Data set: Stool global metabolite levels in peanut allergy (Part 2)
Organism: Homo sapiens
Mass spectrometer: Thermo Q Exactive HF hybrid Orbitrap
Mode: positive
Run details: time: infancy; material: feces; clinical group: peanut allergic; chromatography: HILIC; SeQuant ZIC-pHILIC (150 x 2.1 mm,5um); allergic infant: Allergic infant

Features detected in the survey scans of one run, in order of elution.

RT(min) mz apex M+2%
4.13 96.2232 1.9e5 -
4.13 90.0919 1.7e5 -
4.13 96.2183 1.6e5 -
4.13 184.4718 1.5e5 -
4.15 110.0605 9.3e5 -
4.15 99.8394 9.1e5 -
4.15 100.3139 7.2e5 -
4.15 169.1106 6.0e5 -
4.15 99.8571 5.7e5 -
4.15 508.3652 4.9e5 -
4.15 82.0657 4.5e5 -
4.15 198.4797 4.2e5 -
4.15 107.8735 3.5e5 -
4.15 354.2835 2.3e5 -
4.15 77.9391 2.1e5 -
4.15 96.2206 1.9e5 -
4.15 159.0588 1.8e5 -
4.15 77.8246 1.8e5 -
4.15 121.7813 1.8e5 -
4.18 100.0879 9.2e5 -
4.18 100.2960 5.3e5 -
4.18 196.0635 4.1e5 -
4.18 100.1379 3.2e5 -
4.18 121.7796 1.9e5 -
4.18 86.3591 1.9e5 -
4.18 70.6927 1.8e5 -
4.18 170.1188 1.8e5 -
4.18 180.1019 1.3e5 -
4.21 272.0839 5.4e5 -
4.21 168.1524 5.1e5 -
4.21 508.3610 4.2e5 -
4.21 77.7907 2.0e5 -
4.21 199.2455 2.0e5 -
4.21 245.1492 1.7e5 -
4.21 107.8760 1.7e5 -
4.21 159.0616 1.6e5 -
4.23 212.0953 5.8e5 -
4.23 86.3590 2.0e5 -
4.23 77.9408 1.6e5 -
4.23 191.0531 1.6e5 -
4.26 201.1482 7.3e5 -
4.26 198.4778 5.6e5 -
4.26 199.8135 4.6e5 -
4.26 100.0917 3.7e5 -
4.26 190.1074 3.4e5 -
4.26 151.0326 3.4e5 -
4.28 167.0818 4.8e5 -
4.28 208.0974 4.3e5 -
4.28 193.0723 3.6e5 -
4.28 229.1550 3.5e5 -
4.28 99.7645 1.9e5 -
4.28 154.0867 1.5e5 -
4.28 358.2073 1.4e5 -
4.30 122.0583 8.6e5 -
4.30 151.0970 7.5e5 -
4.30 144.0658 5.7e5 -
4.30 252.0796 3.3e5 -
4.30 240.1344 3.1e5 -
4.30 214.0507 1.5e5 -
4.32 99.8393 5.5e5 -
4.32 168.0734 4.4e5 -
4.32 245.1013 4.2e5 -
4.32 171.1129 4.0e5 -
4.32 129.0663 3.7e5 -
4.32 119.0900 3.3e5 -
4.32 152.0710 3.0e5 -
4.32 97.0482 1.5e5 -
4.35 259.1643 5.0e5 -
4.35 96.2275 1.5e5 -
4.38 182.0467 4.4e5 -
4.38 466.2017 2.9e5 -
4.38 214.1068 2.2e5 -
4.38 239.1019 1.9e5 -
4.40 119.0902 6.2e5 -
4.40 204.1228 5.8e5 -
4.40 245.0992 4.8e5 -
4.40 191.0446 4.5e5 -
4.40 259.1665 3.9e5 -
4.40 129.0663 3.3e5 -
4.40 183.0392 2.6e5 -
4.40 86.0970 2.5e5 -
4.40 211.1085 2.0e5 -
4.40 242.1287 1.9e5 -
4.40 237.1237 1.9e5 -
4.40 140.0709 1.8e5 -
4.40 308.1691 1.6e5 -
4.42 100.3148 4.9e5 -
4.42 309.1824 3.6e5 -
4.42 181.0976 2.1e5 -
4.42 128.1076 1.9e5 -
4.42 199.1079 1.8e5 -
4.42 295.1458 1.5e5 -
4.44 191.0534 5.6e5 -
4.44 272.0862 3.2e5 -
4.44 142.0864 1.9e5 -
4.44 282.1324 1.9e5 -
4.44 196.0972 1.8e5 -
4.44 289.1195 1.8e5 -
4.44 141.0378 1.7e5 -
4.44 273.0894 1.4e5 -
